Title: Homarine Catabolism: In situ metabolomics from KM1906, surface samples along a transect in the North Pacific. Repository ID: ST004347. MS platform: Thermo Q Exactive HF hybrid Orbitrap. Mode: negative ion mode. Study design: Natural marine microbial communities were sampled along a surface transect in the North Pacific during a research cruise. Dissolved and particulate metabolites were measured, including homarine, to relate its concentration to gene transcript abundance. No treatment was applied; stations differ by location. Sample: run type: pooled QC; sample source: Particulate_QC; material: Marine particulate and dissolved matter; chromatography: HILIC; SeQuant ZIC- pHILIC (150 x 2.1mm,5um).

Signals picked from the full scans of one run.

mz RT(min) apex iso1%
74.939 10.81 6.9e5 -
462.990 10.81 4.5e5 49
286.106 10.82 6.1e5 -
89.968 10.84 1.2e6 -
106.040 10.87 1.1e6 -
135.029 10.90 9.2e5 5
356.983 10.90 4.8e5 -
70.945 10.92 4.0e6 -
72.942 10.92 3.3e6 -
140.975 10.92 2.5e6 -
142.972 10.92 2.3e6 -
87.971 10.92 1.8e6 -
195.976 10.92 1.7e6 -
197.973 10.92 8.7e5 -
144.969 10.92 7.7e5 -
74.939 10.92 6.3e5 -
123.948 10.92 5.9e5 -
125.945 10.92 5.6e5 -
248.979 10.92 4.6e5 -
303.980 10.92 4.5e5 -
94.924 10.98 1.0e6 -
144.869 11.01 2.7e6 -
148.863 11.01 9.0e5 -
130.888 11.02 6.1e7 11
128.891 11.02 5.6e7 12
134.883 11.02 4.5e6 6
146.866 11.02 2.7e6 -
155.058 11.02 4.4e5 -
110.925 11.04 5.1e6 14
126.903 11.04 1.2e6 -
114.919 11.04 1.0e6 -
155.910 11.04 8.5e5 12
186.882 11.04 5.0e5 23
96.969 11.05 7.4e6 -
98.966 11.05 3.2e6 -
224.812 11.05 2.0e6 -
226.809 11.05 1.9e6 -
206.845 11.05 7.2e5 22
188.879 11.05 6.0e5 -
215.032 11.05 5.9e5 -
204.848 11.05 5.0e5 -
168.916 11.05 4.8e5 -
217.930 11.05 4.7e5 -
92.959 11.07 2.1e6 14
108.936 11.07 7.2e5 -
124.006 11.08 6.2e6 2
170.833 11.08 3.0e6 -
168.836 11.08 1.8e6 -
172.829 11.08 1.8e6 8
150.950 11.08 5.7e5 -
134.894 11.08 5.0e5 -
128.031 11.10 6.5e5 -
133.984 11.10 5.8e5 -
61.987 11.13 1.8e6 -
98.966 11.14 9.6e5 -
74.993 11.16 8.1e6 -
90.970 11.17 3.8e6 -
132.983 11.17 2.4e6 -
76.990 11.17 1.2e6 -
171.006 11.17 9.3e5 -
318.096 11.17 8.6e5 11
134.981 11.17 7.0e5 12
95.975 11.19 4.4e5 -
267.072 11.21 3.8e6 9
61.987 11.21 2.1e6 -
133.984 11.21 6.2e5 8
190.974 11.21 5.3e5 -
145.061 11.22 1.4e6 6
75.993 11.24 1.1e6 5
148.961 11.24 9.3e5 -
80.964 11.24 4.8e5 -
331.115 11.25 5.0e5 15
75.993 11.30 9.0e5 -
134.960 11.31 4.5e5 -
165.019 11.36 1.2e6 10
248.973 11.39 1.2e7 -
121.028 11.39 5.9e5 -
115.003 11.39 5.6e5 -
211.037 11.41 8.5e5 -
210.931 11.50 5.1e5 -
96.976 11.53 5.3e5 -
61.987 11.57 1.9e6 -
214.048 11.57 1.5e6 7
95.979 11.57 8.3e5 -
76.969 11.62 2.3e6 -
208.934 11.62 1.1e6 -
96.976 11.62 5.9e5 -
353.149 11.65 4.2e6 -
341.109 11.65 1.0e6 21
75.993 11.65 7.6e5 -
389.126 11.65 5.1e5 -
352.146 11.66 5.0e5 -
134.960 11.68 7.1e5 15
61.987 11.69 1.7e6 -
351.041 11.71 1.1e6 -
75.993 11.74 6.8e5 9
106.040 11.75 2.2e6 5
61.987 11.75 1.8e6 -
154.947 11.75 8.9e5 -
107.035 11.75 6.8e5 -
132.056 11.75 5.4e5 -
172.957 11.80 2.1e6 -
75.993 11.86 7.7e5 -
94.979 11.88 1.5e7 -
146.045 11.88 7.5e6 6
102.055 11.88 9.0e5 4
194.996 11.88 5.5e5 -
135.944 11.88 5.2e5 -
128.034 11.91 9.5e5 9
96.976 11.91 6.2e5 -
186.025 11.92 1.0e6 15
317.055 11.94 1.6e7 10
95.979 11.94 8.9e5 -
75.993 12.03 8.6e5 -
106.040 12.04 1.4e6 -
96.976 12.04 5.3e5 -
96.969 12.06 1.3e6 -
95.979 12.07 7.7e5 -
61.987 12.10 1.8e6 -
76.990 12.10 9.9e5 -
75.993 12.10 9.4e5 -
134.960 12.15 6.9e5 -
96.969 12.16 9.0e5 -
96.959 12.16 4.9e5 -
132.029 12.25 6.7e5 -
61.987 12.28 1.8e6 -
75.993 12.28 8.2e5 -
214.081 12.30 4.5e5 11
106.040 12.33 1.7e6 -
107.035 12.33 6.7e5 -
75.993 12.36 8.3e5 -
96.969 12.36 7.7e5 -
135.944 12.36 4.8e5 -
117.018 12.42 5.7e5 -
96.976 12.43 5.5e5 -
121.043 12.48 4.2e6 5
353.150 12.51 3.3e6 -
117.018 12.51 8.5e5 7
352.146 12.51 4.6e5 -
75.993 12.52 8.6e5 -
95.979 12.54 7.3e5 -
61.987 12.61 1.5e6 -
415.146 12.64 5.2e5 23
61.987 12.77 1.7e6 -
109.040 12.83 8.7e5 -
83.024 12.83 7.3e5 -
95.979 12.83 6.8e5 -
96.969 12.87 6.4e5 -
75.993 12.89 9.9e5 -
83.024 12.93 8.5e5 -
95.979 12.96 7.2e5 -
165.019 12.99 6.8e6 9
121.028 12.99 1.4e6 9
75.993 13.01 8.6e5 -
106.040 13.14 4.7e6 -
61.987 13.14 1.6e6 -
145.051 13.14 6.7e5 -
65.013 13.14 4.8e5 -
148.051 13.14 4.5e5 -
214.080 13.16 4.4e5 -
95.979 13.19 6.6e5 -
61.987 13.20 1.6e6 -
133.013 13.20 9.8e5 -
107.035 13.22 1.2e6 -
132.056 13.22 8.2e5 10
157.015 13.25 6.9e5 -
107.035 13.26 1.1e6 -
75.993 13.28 8.9e5 -
107.035 13.29 1.1e6 -
83.024 13.29 1.1e6 -
145.051 13.29 6.2e5 -
91.029 13.29 6.0e5 -
61.987 13.32 1.6e6 -
95.979 13.39 7.0e5 -
76.990 13.40 1.1e6 -
75.993 13.48 8.9e5 9
61.987 13.60 1.6e6 -
75.993 13.60 9.1e5 -
95.979 13.60 5.9e5 -
75.993 13.64 9.5e5 -
106.040 13.69 2.5e6 -
96.969 13.72 1.8e7 -
98.966 13.72 7.5e6 -
61.987 13.72 3.3e6 -
80.916 13.72 1.9e6 -
78.918 13.72 1.6e6 -
92.959 13.72 1.1e6 -
208.934 13.72 6.5e5 -
108.936 13.72 6.4e5 -
95.979 13.75 6.5e5 -
134.960 13.78 6.1e5 -
83.024 13.82 9.1e5 -
95.979 13.82 6.4e5 -
200.986 13.85 8.8e5 -
171.991 13.87 2.2e6 -
98.964 13.87 1.2e6 -
252.915 13.87 8.9e5 -
168.980 13.87 5.6e5 -
118.941 13.90 1.4e6 -
107.035 13.91 2.0e6 -
